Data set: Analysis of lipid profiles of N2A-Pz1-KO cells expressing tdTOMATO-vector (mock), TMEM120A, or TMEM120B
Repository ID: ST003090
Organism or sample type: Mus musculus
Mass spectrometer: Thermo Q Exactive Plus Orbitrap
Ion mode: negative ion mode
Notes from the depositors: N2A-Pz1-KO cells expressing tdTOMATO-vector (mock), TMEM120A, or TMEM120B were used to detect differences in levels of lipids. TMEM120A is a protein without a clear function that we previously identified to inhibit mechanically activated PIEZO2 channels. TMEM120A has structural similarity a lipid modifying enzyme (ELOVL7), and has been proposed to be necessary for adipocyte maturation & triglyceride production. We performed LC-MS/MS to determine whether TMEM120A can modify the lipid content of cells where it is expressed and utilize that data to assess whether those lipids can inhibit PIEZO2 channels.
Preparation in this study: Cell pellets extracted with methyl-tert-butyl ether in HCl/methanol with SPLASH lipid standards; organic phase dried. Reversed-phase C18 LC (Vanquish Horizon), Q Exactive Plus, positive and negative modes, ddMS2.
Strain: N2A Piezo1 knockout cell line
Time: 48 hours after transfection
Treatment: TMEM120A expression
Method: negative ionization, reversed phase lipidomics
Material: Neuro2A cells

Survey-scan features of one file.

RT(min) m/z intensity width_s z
14.87 475.452 1.4e5 10 -
14.87 726.579 1.1e5 9 -
14.87 1041.620 1.0e5 10 1
14.87 1127.566 9.2e4 12 -
14.87 686.472 7.6e4 17 -
14.87 726.662 7.0e4 13 -
14.87 671.594 6.0e4 6 -
14.87 849.602 5.8e4 8 -
14.87 724.487 5.7e4 12 -
14.87 1171.591 5.2e4 8 -
14.87 832.609 5.0e4 10 -
14.87 477.027 4.5e4 4 -
14.88 683.631 2.3e5 17 -
14.88 760.626 2.2e5 11 1
14.88 1024.806 1.3e5 12 -
14.88 684.577 7.1e4 5 -
14.88 1117.652 2.4e5 10 1
14.88 1031.591 2.2e5 9 -
14.88 700.325 1.2e5 10 -
14.88 711.480 8.3e4 12 -
14.88 942.721 6.9e4 15 -
14.88 924.708 6.0e4 6 -
14.88 343.285 5.6e4 3 -
14.88 864.665 4.5e4 4 -
14.88 583.458 4.3e4 3 -
14.89 1156.600 1.2e5 9 -
14.89 760.766 1.1e5 9 -
14.89 615.513 7.7e4 10 -
14.89 876.652 7.5e4 12 -
14.89 978.721 6.3e4 14 -
14.90 954.721 1.8e5 14 -
14.90 996.618 7.9e4 9 -
14.90 813.659 7.9e4 10 -
14.90 1033.589 7.8e4 12 1
14.90 698.615 7.7e4 11 -
14.90 1128.570 6.7e4 9 -
14.90 1017.658 6.1e4 5 -
14.90 669.615 6.0e4 7 -
14.90 970.713 6.0e4 13 -
14.90 814.635 6.0e4 9 -
14.90 689.574 5.5e4 8 -
14.90 776.343 5.5e4 8 -
14.90 1134.650 4.5e4 3 -
14.91 1158.604 1.5e5 9 1
14.91 1060.616 1.4e5 10 -
14.91 684.635 1.2e5 13 -
14.91 670.591 1.0e5 9 -
14.91 761.351 7.0e4 8 -
14.91 724.989 6.0e4 4 -
14.91 788.977 5.5e4 23 -
14.92 957.650 2.1e5 10 -
14.92 1023.803 2.1e5 9 -
14.92 720.652 1.4e5 9 -
14.92 943.725 5.4e4 4 -
14.93 1155.596 1.9e5 11 -
14.93 759.762 1.7e5 11 -
14.93 788.646 1.3e5 12 -
14.93 959.621 1.2e5 10 -
14.93 1032.594 1.1e5 11 -
14.93 710.559 9.1e4 9 -
14.93 915.728 7.7e4 16 -
14.93 682.638 7.4e4 10 -
14.93 751.593 6.3e4 12 -
14.93 931.597 5.5e4 7 -
14.93 863.569 5.1e4 4 -
14.94 312.291 2.8e5 11 1
14.94 760.348 1.6e5 11 -
14.94 995.615 1.2e5 8 -
14.94 463.452 9.0e4 8 -
14.94 865.669 7.3e4 12 -
14.94 476.455 6.5e4 8 -
14.94 660.351 6.0e4 7 -
14.94 950.726 5.5e4 4 -
14.94 1135.834 5.3e4 9 -
14.94 907.714 5.0e4 5 -
14.94 623.120 4.2e4 3 -
14.94 724.575 1.2e5 10 -
14.94 683.541 1.1e5 10 -
14.94 1157.635 1.0e5 9 -
14.94 686.974 7.4e4 10 2
14.94 667.635 7.1e4 10 -
14.94 721.655 7.0e4 9 -
14.94 627.623 6.5e4 10 -
14.94 567.536 5.5e4 5 -
14.94 313.078 4.0e4 5 -
14.95 712.487 3.0e5 16 -
14.95 852.653 1.6e5 9 1
14.95 914.724 1.3e5 16 -
14.95 695.584 1.2e5 11 -
14.95 570.539 1.0e5 8 -
14.95 429.051 9.8e4 76 -
14.95 665.572 9.1e4 7 -
14.95 713.574 5.8e4 6 -
14.95 675.499 5.3e4 4 -
14.95 338.239 4.8e4 9 -
14.95 263.035 4.6e4 3 -
14.95 666.640 4.2e4 4 -
14.96 687.632 1.3e5 9 -
14.96 597.557 1.1e5 11 -
14.96 986.708 7.5e4 16 -
